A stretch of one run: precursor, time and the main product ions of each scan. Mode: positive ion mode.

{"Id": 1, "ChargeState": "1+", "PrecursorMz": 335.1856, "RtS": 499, "mass_to_charge": [95.0855,105.0702,107.0858,109.0649,109.1013,119.0857,121.1012,133.1010,135.0804,145.1015,157.1012,159.1168,161.0964,171.1173,173.0963,173.1331,175.1120,185.1325,187.1121,197.1325,201.1279,211.1485,215.1075,215.1428,229.1226,243.1377,257.1543,271.1696,275.1650,285.1491,289.1797,299.1646,303.1594,317.1391,317.1753,335.1850], "height": [21.0,22.2,26.5,21.5,24.7,30.3,28.7,25.0,23.2,38.1,25.5,27.7,21.8,26.8,36.4,26.0,21.3,21.5,36.5,23.4,22.3,21.4,26.8,24.4,36.1,35.1,51.0,37.1,25.9,30.2,26.2,23.2,54.1,20.8,51.8,100.0]}

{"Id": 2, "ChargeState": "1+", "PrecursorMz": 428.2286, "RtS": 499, "mass_to_charge": [101.0600,107.0857,115.0754,119.0856,121.1012,133.1012,135.0808,145.1018,149.0968,157.1016,171.1174,173.0968,231.1386,241.1231,245.1175,255.1387,259.1329,273.1481,283.1327,287.1280,287.1646,301.1436,301.1798,315.1591,319.1541,329.1383,333.1702,343.1540,347.1509,347.1865,351.1825,361.1647,365.1975,379.1772,393.1903,411.2056], "height": [66.0,34.9,42.5,40.4,38.0,42.4,37.0,41.6,35.5,36.8,36.7,38.5,40.0,53.3,36.7,51.2,38.5,58.7,44.0,40.6,49.2,87.2,35.6,79.4,57.0,51.8,90.6,56.2,42.0,51.3,42.1,100.0,35.6,98.6,81.6,42.0]}

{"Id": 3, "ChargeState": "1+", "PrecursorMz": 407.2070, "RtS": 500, "mass_to_charge": [81.0702,93.0702,107.0856,109.0652,119.0858,121.1012,123.0807,133.1013,135.0809,145.1014,149.0963,157.1017,159.1172,161.0963,169.1018,171.1173,173.0966,199.1124,209.1332,213.1280,225.1284,227.1080,241.1242,255.1385,269.1171,269.1537,283.1695,297.1489,311.1640,329.1756,347.1861,357.1700,371.1854,375.1817,389.1972,390.2001], "height": [52.3,43.5,49.5,48.2,48.5,56.8,45.9,46.7,47.3,41.2,42.3,39.0,45.9,57.9,40.3,39.9,38.8,40.8,39.7,42.0,39.0,49.1,49.3,44.1,40.3,41.7,54.0,67.6,53.8,69.6,57.0,83.3,48.7,100.0,69.5,44.3]}

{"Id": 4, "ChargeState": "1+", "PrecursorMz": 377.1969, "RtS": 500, "mass_to_charge": [81.0701,93.0702,95.0492,95.0856,107.0860,109.0650,119.0857,121.1013,123.0805,131.0854,133.1014,135.0806,145.1015,149.0964,157.1012,159.1171,161.0965,173.0963,183.1169,197.1322,211.1136,225.1281,239.1445,257.1538,271.1689,281.1536,285.1491,291.1967,299.1644,313.1797,317.1755,327.1601,331.1911,345.1704,359.1861,377.1969], "height": [20.9,20.2,19.3,19.0,20.3,28.6,26.1,20.0,22.4,20.6,24.5,19.1,21.4,19.0,27.5,19.5,22.0,19.7,22.0,19.9,20.3,22.2,23.2,25.5,23.6,22.0,21.7,20.5,31.5,21.3,24.2,28.3,26.7,27.3,39.5,100.0]}

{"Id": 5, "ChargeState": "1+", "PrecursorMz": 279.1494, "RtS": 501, "mass_to_charge": [91.0543,136.0759,144.0809,161.1075,201.0464,219.0573,262.1227,279.1484], "height": [2.3,2.4,100.0,2.2,4.4,20.8,3.2,3.6]}

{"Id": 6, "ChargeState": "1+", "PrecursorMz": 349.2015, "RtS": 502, "mass_to_charge": [93.0699,105.0699,107.0856,109.1015,119.0858,121.1014,133.1015,145.1014,157.1016,159.1171,171.1172,173.0963,175.0756,183.1169,185.1329,187.1122,197.1329,201.1275,211.1126,215.1072,225.1281,229.1230,231.1380,243.1378,257.1535,271.1346,271.1671,285.1857,289.1434,303.1591,313.1801,317.1387,317.1753,331.1537,331.1914,349.2001], "height": [35.4,33.4,43.2,37.2,39.2,37.5,47.8,40.3,34.3,35.3,43.8,32.2,38.4,39.7,36.3,34.0,32.4,38.5,31.6,35.5,37.7,47.4,32.5,53.0,30.6,57.8,50.9,46.7,39.0,33.4,87.3,36.4,32.6,46.2,100.0,84.6]}

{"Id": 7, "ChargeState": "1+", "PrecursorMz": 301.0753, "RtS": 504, "mass_to_charge": [81.0702,91.0545,93.0703,95.0854,105.0701,107.0856,109.1015,111.0444,119.0857,121.0652,121.1015,123.0804,133.1016,145.1008,157.1015,159.1173,161.0965,171.1173,173.0964,181.1018,183.1176,191.1071,195.1174,197.1335,199.1121,209.1342,213.1273,227.1070,237.1655,241.1236,241.1594,255.1398,255.1745,283.1335,283.1696,301.0754], "height": [17.3,13.0,19.8,27.4,16.1,23.9,14.2,17.7,17.4,13.2,22.8,16.5,15.6,22.1,21.2,13.0,13.6,15.1,14.6,13.7,13.6,16.8,18.2,13.4,21.0,20.3,17.2,17.3,15.9,23.8,18.0,25.8,17.5,20.7,30.6,100.0]}

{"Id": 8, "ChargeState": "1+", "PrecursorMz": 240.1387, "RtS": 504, "mass_to_charge": [91.0544,105.0701,122.0966,240.1384], "height": [22.3,100.0,65.7,30.9]}

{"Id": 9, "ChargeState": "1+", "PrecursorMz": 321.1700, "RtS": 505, "mass_to_charge": [81.0701,95.0856,105.0701,107.0857,109.1014,119.0858,121.1012,131.0858,133.1014,135.0809,145.1014,157.1011,159.1172,161.0965,173.0964,173.1329,187.1119,197.1328,201.0911,201.1272,203.1071,215.1076,215.1436,219.1382,229.1229,242.1834,243.1382,247.1333,257.1535,261.1492,271.1329,275.1650,289.1435,303.1589,303.1951,321.1693], "height": [21.1,28.4,19.9,59.2,20.9,27.9,24.0,20.9,25.8,21.9,28.4,26.3,31.2,21.8,19.5,25.4,31.4,25.6,23.3,30.2,19.8,22.2,21.8,20.1,29.3,24.5,45.6,19.6,30.1,37.1,22.4,26.7,32.7,42.4,30.1,100.0]}

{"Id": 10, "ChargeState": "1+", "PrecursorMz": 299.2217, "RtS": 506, "mass_to_charge": [79.0546,81.0701,83.0858,85.1014,91.0543,93.0701,95.0857,97.0648,99.0808,105.0701,107.0857,109.1014,111.0443,111.0807,113.0963,119.0857,121.0648,121.1013,129.0550,133.1013,135.1169,137.0963,139.0754,147.0806,147.1172,151.1122,155.1069,157.0865,161.0963,165.1278,183.1173,203.1798,221.1899,231.1746,249.1851,281.2125], "height": [10.5,12.0,22.5,74.4,14.7,18.8,33.1,11.4,12.9,10.0,31.8,17.2,9.9,18.3,100.0,25.2,8.7,13.1,9.0,17.8,7.0,15.0,25.5,8.8,14.0,13.7,32.9,12.1,6.8,38.1,6.9,30.3,13.3,8.2,38.3,16.7]}

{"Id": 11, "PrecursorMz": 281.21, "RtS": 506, "mass_to_charge": [79.0545,81.0702,85.1014,91.0543,93.0701,95.0857,97.0650,99.0806,105.0701,107.0854,109.0649,109.1013,111.0805,113.0962,119.0858,121.1013,133.1013,135.0806,137.0960,143.0707,147.0806,147.1171,151.0757,151.1121,161.0964,165.1277,175.1123,189.0911,189.1269,203.1066,221.1164,249.1125,249.1473,249.1854,263.1643,281.2096], "height": [4.3,5.9,5.1,4.5,6.6,5.8,4.3,4.6,7.2,5.7,4.3,4.9,8.7,6.5,7.9,5.0,10.2,4.9,6.2,8.5,5.2,5.6,4.3,13.0,7.0,8.5,5.2,6.7,4.3,5.7,6.7,4.6,5.5,10.7,7.2,100.0]}

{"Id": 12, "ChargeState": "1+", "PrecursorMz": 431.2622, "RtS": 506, "mass_to_charge": [79.0544,81.0702,83.0494,85.0650,93.0701,95.0494,95.0858,97.0651,105.0699,107.0855,109.0649,109.1014,111.0444,113.0602,119.0858,121.0650,121.1015,131.0855,133.1015,135.0807,145.1018,151.0755,157.1015,159.1170,161.0967,169.0858,169.1019,171.1172,173.0966,175.1129,187.1122,211.1123,293.1546,353.1748,413.1944,431.2608], "height": [8.9,10.7,7.7,7.6,6.7,6.9,9.8,6.1,8.5,13.9,10.9,8.2,7.2,7.1,10.0,8.3,9.4,8.6,9.2,8.2,7.6,6.6,7.4,8.4,8.4,6.5,7.1,7.7,7.7,7.0,7.8,7.3,6.9,9.6,9.5,100.0]}

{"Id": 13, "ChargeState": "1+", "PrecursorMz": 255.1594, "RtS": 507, "mass_to_charge": [88.0217,95.0856,107.0857,109.1014,111.0806,123.1169,125.0963,135.0806,135.1168,137.0963,139.0756,149.1328,151.1484,153.0914,167.1432,175.1484,177.1279,191.1433,193.1589,195.1382,237.1484,255.1597], "height": [3.2,4.3,3.0,15.5,2.7,2.1,4.4,4.3,2.1,6.3,12.5,11.0,10.2,2.7,8.0,2.3,2.1,3.9,3.6,100.0,2.2,8.2]}

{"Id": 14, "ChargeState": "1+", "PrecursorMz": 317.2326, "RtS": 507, "mass_to_charge": [81.0702,83.0858,85.1014,91.0544,93.0700,95.0857,97.0651,99.0806,105.0702,107.0857,109.1014,111.0805,113.0962,119.0858,121.1014,133.1013,137.0964,139.0752,143.0706,151.1120,155.1069,157.0864,157.1016,165.1276,183.1174,197.1328,203.1801,211.1487,225.1277,231.1740,243.1386,249.1852,257.1538,271.1696,281.2116,299.1642], "height": [41.1,33.7,69.7,35.6,54.3,91.6,40.7,42.3,44.6,69.5,48.5,57.6,100.0,66.2,42.9,71.1,49.6,40.8,42.1,66.9,37.3,43.8,34.9,54.9,31.3,33.6,65.3,33.4,33.8,33.3,32.5,88.3,53.6,50.9,46.2,57.1]}

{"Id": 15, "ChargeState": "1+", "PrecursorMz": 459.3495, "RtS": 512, "mass_to_charge": [81.0702,95.0856,97.0649,105.0702,107.0858,109.0648,121.0650,121.1012,123.0805,133.1013,135.0806,145.1015,151.0763,157.1016,159.1172,161.0966,171.1171,187.1119,197.1334,215.1069,219.1873,241.1696,447.3499], "height": [4.5,5.0,2.0,4.6,5.2,4.2,2.0,4.8,2.1,4.1,3.3,4.6,2.2,2.1,3.5,3.7,4.7,3.6,4.3,2.0,3.6,100.0,3.8]}

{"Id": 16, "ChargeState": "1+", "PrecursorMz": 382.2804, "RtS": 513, "mass_to_charge": [81.0701,83.0493,89.0598,93.0700,95.0856,97.0649,97.1013,99.0442,111.1169,117.0547,121.1013,133.0861,139.1119,157.1224,171.1382,177.1124,183.1382,195.1228,201.1483,333.2274,347.1851], "height": [8.4,2.3,100.0,4.5,4.4,3.9,5.4,3.9,6.5,4.3,14.2,40.8,57.6,3.5,48.3,46.6,30.5,2.1,2.6,26.5,2.5]}

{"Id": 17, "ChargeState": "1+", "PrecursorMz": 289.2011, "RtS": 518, "mass_to_charge": [83.0493,97.0649,101.0599,111.0442,111.1170,115.0755,129.0548,129.1275,143.0705,147.0654,161.0811], "height": [6.1,6.3,4.3,56.0,44.4,40.0,26.3,17.2,64.9,4.8,100.0]}

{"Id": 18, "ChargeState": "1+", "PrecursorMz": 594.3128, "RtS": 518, "mass_to_charge": [83.0494,101.0599,111.0442,123.0804,129.0548,147.0655,169.0863,187.0968,227.1278,242.9790,245.1386,373.1865,431.2292,559.2767], "height": [6.0,10.6,35.4,2.3,17.1,3.8,13.8,100.0,8.6,7.4,38.2,32.6,8.1,15.1]}

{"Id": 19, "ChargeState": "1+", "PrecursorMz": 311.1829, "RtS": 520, "mass_to_charge": [81.0702,93.0699,95.0856,105.0702,107.0858,109.0649,109.1015,119.0856,121.1015,123.0807,131.0856,133.1012,135.0809,145.1010,147.1171,149.0733,149.0969,153.0547,159.1170,161.0961,163.1124,165.0918,173.0963,177.0909,187.1125,191.1071,201.0914,219.1013,219.1389,229.1478,233.1171,233.1538,237.1130,255.1238,261.1496,311.1841], "height": [7.5,10.0,8.9,9.6,11.6,12.7,8.5,13.8,10.2,9.5,9.0,9.6,8.4,10.5,8.4,7.3,11.8,19.1,11.3,10.2,8.3,7.4,11.0,10.6,7.4,13.2,8.3,14.0,8.4,23.1,8.8,9.7,8.1,8.3,10.4,100.0]}

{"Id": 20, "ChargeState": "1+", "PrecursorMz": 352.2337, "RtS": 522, "mass_to_charge": [89.0599,99.0442,101.0599,101.0962,129.0548,173.0811,189.1487,320.2293], "height": [4.1,23.5,31.5,7.9,40.0,100.0,11.2,2.1]}

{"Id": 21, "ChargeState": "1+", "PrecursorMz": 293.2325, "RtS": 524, "mass_to_charge": [75.0445,81.0701,93.0700,95.0856,105.0701,107.0858,109.1015,111.0445,119.0858,121.1013,129.0548,131.0856,133.1013,145.1015,147.1172,149.0959,159.0806,159.1174,161.0966,161.1326,173.0965,173.1325,175.1118,177.0914,187.1125,191.1066,201.0919,201.1278,205.1228,215.1067,215.1437,233.1154,233.1537,247.1696,261.1493,275.1632], "height": [43.1,61.3,40.8,55.3,45.4,45.5,39.6,36.8,64.5,41.7,63.2,37.5,79.4,52.6,45.2,44.8,36.0,71.6,36.7,51.3,60.7,40.7,86.1,41.7,54.4,62.7,44.0,53.7,40.8,36.1,49.3,50.8,74.5,58.7,48.6,100.0]}

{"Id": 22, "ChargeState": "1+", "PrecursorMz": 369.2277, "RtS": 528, "mass_to_charge": [87.0442,89.0599,121.0649,133.0861,161.0959,163.0756,177.1276,207.1018,219.1384,263.1642], "height": [62.4,4.1,68.9,4.0,2.0,18.1,86.7,100.0,3.9,13.2]}

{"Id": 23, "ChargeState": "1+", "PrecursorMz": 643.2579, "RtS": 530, "mass_to_charge": [109.0263,195.0631,213.0735,242.9791,262.2544,281.0997,299.1104,367.1367,385.1474,453.1745,471.1843,518.4949,539.2086,557.2227,643.2579], "height": [0.9,24.9,8.7,0.9,2.3,41.3,12.2,23.0,12.8,14.2,5.0,1.3,8.1,6.6,100.0]}

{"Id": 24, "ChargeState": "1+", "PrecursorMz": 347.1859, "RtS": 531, "mass_to_charge": [81.0702,95.0855,107.0856,109.0652,109.1016,119.0856,121.1013,123.0805,131.0856,133.1014,135.0809,143.0856,145.1017,157.1015,159.1172,171.1173,173.0967,185.1324,187.1111,195.1183,197.1332,199.1119,213.1278,223.1485,227.1080,241.1229,241.1604,255.1381,269.1538,283.1694,287.1645,301.1804,311.1640,315.1618,329.1747,347.1851], "height": [21.9,21.4,22.8,20.9,18.4,21.3,22.1,15.8,15.8,22.8,20.6,15.1,20.2,19.7,17.1,22.8,15.2,17.0,15.3,16.1,15.6,20.8,19.9,16.0,22.3,18.0,17.4,24.4,32.4,30.8,25.2,34.0,17.2,29.2,39.2,100.0]}

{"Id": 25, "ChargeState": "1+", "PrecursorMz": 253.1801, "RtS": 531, "mass_to_charge": [81.0702,85.0650,93.0700,95.0493,95.0856,105.0701,107.0857,109.0650,109.1013,119.0857,121.1014,123.0806,125.0964,127.0755,133.1013,137.0963,143.0857,145.1013,147.0806,147.1170,157.1013,159.1171,161.0963,161.1328,163.1120,175.1122,175.1484,177.1280,179.1432,185.1327,193.1228,203.1435,217.1566,221.1194,221.1543,235.1694], "height": [4.4,4.9,3.3,85.4,6.1,4.1,5.6,3.6,3.0,6.5,10.6,2.4,2.3,100.0,5.4,2.3,2.4,6.4,3.2,3.2,2.4,4.1,3.3,3.9,3.5,2.6,2.9,3.8,2.8,4.6,4.0,5.1,2.4,2.9,6.0,3.6]}

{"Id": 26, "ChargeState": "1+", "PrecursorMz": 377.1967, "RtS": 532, "mass_to_charge": [81.0701,93.0700,95.0858,105.0700,107.0858,119.0860,121.1015,133.1014,135.0806,145.1014,149.0962,157.1017,159.1172,169.1019,171.1168,173.0965,183.1175,185.1331,197.1328,211.1471,215.1077,239.1079,239.1435,253.1586,257.1544,271.1697,281.1540,285.1485,285.1844,299.1641,303.1584,313.1799,327.1590,345.1705,359.1852,377.1950], "height": [16.4,20.5,16.4,15.2,17.1,20.7,21.5,20.3,17.2,16.5,15.9,18.4,17.3,15.8,18.7,15.2,16.3,15.0,16.1,16.0,16.7,17.2,23.0,16.7,20.0,23.3,19.1,26.7,15.4,22.9,15.0,18.0,19.3,30.6,29.0,100.0]}

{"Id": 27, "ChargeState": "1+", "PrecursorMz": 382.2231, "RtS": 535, "mass_to_charge": [81.0702,95.0858,105.0700,107.0856,109.0649,119.0857,121.1014,145.1017,159.1176,161.1330,167.0709,171.1175,173.1330,189.1280,199.1481,205.1231,227.1436,241.1593,245.1539,255.1382,259.1695,269.1542,273.1491,287.1645,297.1480,301.1804,305.1746,315.1594,319.1904,323.1864,329.1752,333.1700,347.1859,365.1572,365.1969,382.2259], "height": [10.6,11.3,9.6,11.2,10.6,10.1,11.2,10.5,12.6,16.2,9.5,10.3,10.0,10.3,13.1,9.3,12.1,12.7,18.2,15.2,23.3,21.7,18.3,41.2,11.4,21.8,26.4,28.4,24.6,17.7,13.1,43.8,100.0,9.4,81.5,12.2]}

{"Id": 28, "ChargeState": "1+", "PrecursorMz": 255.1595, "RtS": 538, "mass_to_charge": [81.0702,87.0444,93.0700,95.0858,99.0442,107.0857,109.1014,111.0443,113.0599,119.0856,121.1012,123.0805,125.0962,135.0804,135.1169,137.0964,139.0754,145.1012,147.0807,153.0913,155.1066,159.1174,163.1121,167.1069,177.1278,179.1070,181.0863,195.1020,195.1381,197.1174,199.0961,205.1228,219.1382,223.1328,237.1479,255.1595], "height": [12.7,13.3,16.9,24.5,13.8,85.3,21.9,64.0,67.8,21.1,27.1,13.9,40.6,14.5,14.0,37.5,16.2,17.3,21.5,46.2,19.8,22.8,22.1,13.5,28.2,67.4,60.8,17.4,26.1,21.0,16.3,22.2,15.8,19.9,25.2,100.0]}

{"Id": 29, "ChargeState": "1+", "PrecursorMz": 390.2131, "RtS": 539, "mass_to_charge": [83.0492,85.0285,95.0855,101.0597,111.0440,123.0804,129.0546,141.0909,147.0652,169.0860,187.0965,227.1279,245.1383,373.1859], "height": [9.0,2.4,2.7,17.7,58.8,2.3,23.3,2.4,5.3,18.8,100.0,12.4,8.1,70.8]}

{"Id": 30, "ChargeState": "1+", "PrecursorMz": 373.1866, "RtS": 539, "mass_to_charge": [83.0493,85.0285,95.0855,101.0598,111.0441,123.0804,129.0546,141.0910,147.0652,169.0860,187.0965,227.1280,245.1384,373.1862], "height": [15.6,2.9,3.8,27.8,76.1,2.8,32.4,3.3,7.5,18.4,100.0,10.8,5.5,26.9]}

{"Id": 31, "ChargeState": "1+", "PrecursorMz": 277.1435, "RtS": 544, "mass_to_charge": [93.0701,105.0702,107.0858,121.1013,139.0755,145.1015,149.0966,151.0756,157.1015,161.0963,163.1120,165.0913,171.1168,171.1382,175.0758,175.1117,177.0914,185.1326,187.1120,189.0913,189.1277,191.1068,199.1124,203.1071,203.1433,209.1172,213.1276,215.1072,216.1155,217.1228,226.0996,231.1385,241.1228,245.1170,259.1331,277.1439], "height": [11.0,6.5,6.6,11.7,12.1,13.2,7.6,9.6,7.6,6.1,9.1,26.4,10.5,14.0,7.8,9.6,7.1,9.6,7.6,27.8,14.1,9.0,10.1,22.8,6.6,9.0,14.1,25.6,6.4,30.5,9.8,100.0,35.6,7.4,72.7,31.5]}

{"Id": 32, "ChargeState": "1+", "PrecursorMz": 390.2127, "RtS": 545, "mass_to_charge": [83.0494,85.0286,95.0856,101.0598,111.0442,123.0805,129.0547,141.0910,147.0653,169.0862,187.0967,227.1282,245.1385,373.1863], "height": [9.2,2.4,2.4,14.8,59.2,2.1,16.3,2.1,2.4,19.3,100.0,14.1,8.8,94.5]}

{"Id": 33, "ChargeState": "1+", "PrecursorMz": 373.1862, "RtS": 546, "mass_to_charge": [83.0494,85.0286,95.0857,101.0599,111.0442,123.0805,129.0548,141.0911,147.0654,169.0862,187.0968,227.1281,245.1386,373.1868], "height": [14.2,2.9,3.6,23.5,75.0,2.7,22.7,3.2,4.6,18.9,100.0,12.5,5.5,35.1]}

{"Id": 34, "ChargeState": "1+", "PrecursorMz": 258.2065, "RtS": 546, "mass_to_charge": [81.0701,83.0857,93.0700,95.0856,97.0649,97.1013,107.0856,109.1013,111.0806,121.1013,131.0857,163.1484,173.1327,180.1749,181.1589,191.1432,198.1855,208.1698,226.1805], "height": [8.2,6.2,3.1,6.9,2.7,4.5,7.4,2.3,2.5,5.7,2.4,20.6,8.0,22.6,9.8,2.0,3.9,5.2,100.0]}

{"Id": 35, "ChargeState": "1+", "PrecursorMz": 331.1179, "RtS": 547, "mass_to_charge": [85.0286,99.0442,105.0337,117.0548,137.0235,215.0706,221.0449,239.0733,253.0860,281.0809,299.0915,331.1172], "height": [23.7,12.9,22.8,100.0,7.6,29.0,5.2,2.2,3.1,33.0,14.6,7.7]}

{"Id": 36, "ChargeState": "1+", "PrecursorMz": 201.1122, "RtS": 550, "mass_to_charge": [83.0494,95.0856,97.0649,111.0442,115.0755,129.0547,141.0911,143.0705,161.0811,169.0862,201.1123], "height": [21.8,2.4,12.8,100.0,45.5,43.8,2.9,17.4,9.9,4.5,41.2]}

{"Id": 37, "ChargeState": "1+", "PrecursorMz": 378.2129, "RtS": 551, "mass_to_charge": [83.0493,97.0649,111.0442,115.0755,129.0547,143.0705,161.0811,169.0862,201.1123], "height": [2.7,2.3,27.0,7.8,2.6,12.0,2.2,2.8,100.0]}

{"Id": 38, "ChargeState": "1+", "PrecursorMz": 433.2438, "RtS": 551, "mass_to_charge": [83.0494,97.0650,101.0599,111.0442,115.0755,129.0548,143.0705,147.0654,161.0811,183.1019,201.1124,215.1283,273.1699,401.2181,415.2339], "height": [7.0,3.0,10.9,48.6,7.9,20.4,15.0,5.4,7.9,4.0,26.1,100.0,37.1,6.4,4.9]}

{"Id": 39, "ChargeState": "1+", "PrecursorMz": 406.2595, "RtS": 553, "mass_to_charge": [79.0545,81.0701,90.0551,91.0544,93.0701,95.0858,97.0650,99.0806,105.0701,107.0857,109.0650,117.0701,119.0858,127.0755,129.0700,131.0858,133.1015,135.0807,143.0858,145.1014,147.1172,149.0963,157.1015,159.1172,161.0960,169.1013,171.1171,175.1121,183.1171,185.1327,197.1329,203.1436,209.1330,227.1436,281.1904,299.2003], "height": [20.7,23.1,100.0,27.9,24.9,20.3,35.3,66.5,25.4,23.1,98.1,19.9,36.0,35.9,28.1,37.5,27.0,21.3,33.9,31.1,18.1,48.1,34.0,22.3,17.3,24.9,23.7,19.9,23.0,37.7,28.3,24.1,30.0,27.2,20.8,19.7]}

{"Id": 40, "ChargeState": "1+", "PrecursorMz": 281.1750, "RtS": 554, "mass_to_charge": [79.0545,81.0702,93.0699,95.0858,107.0858,109.0649,109.1014,111.0442,119.0856,121.1013,125.0600,133.1013,135.0802,137.0600,147.0811,147.1169,149.0963,151.0761,161.0963,161.1325,165.0914,175.1487,179.1067,185.1327,189.0914,189.1276,203.1435,213.1279,221.1175,221.1530,231.1385,249.1115,249.1489,263.1650,267.1594,281.1770], "height": [5.1,9.3,4.5,6.7,20.2,7.5,6.3,11.1,8.7,6.1,5.1,5.4,5.4,100.0,5.2,7.1,6.9,4.9,6.7,5.7,4.9,7.6,5.7,9.7,5.5,5.3,17.4,10.6,22.9,11.8,10.1,8.1,38.3,6.0,43.5,6.1]}

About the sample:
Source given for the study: environmental samples
MS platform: Q Exactive
Study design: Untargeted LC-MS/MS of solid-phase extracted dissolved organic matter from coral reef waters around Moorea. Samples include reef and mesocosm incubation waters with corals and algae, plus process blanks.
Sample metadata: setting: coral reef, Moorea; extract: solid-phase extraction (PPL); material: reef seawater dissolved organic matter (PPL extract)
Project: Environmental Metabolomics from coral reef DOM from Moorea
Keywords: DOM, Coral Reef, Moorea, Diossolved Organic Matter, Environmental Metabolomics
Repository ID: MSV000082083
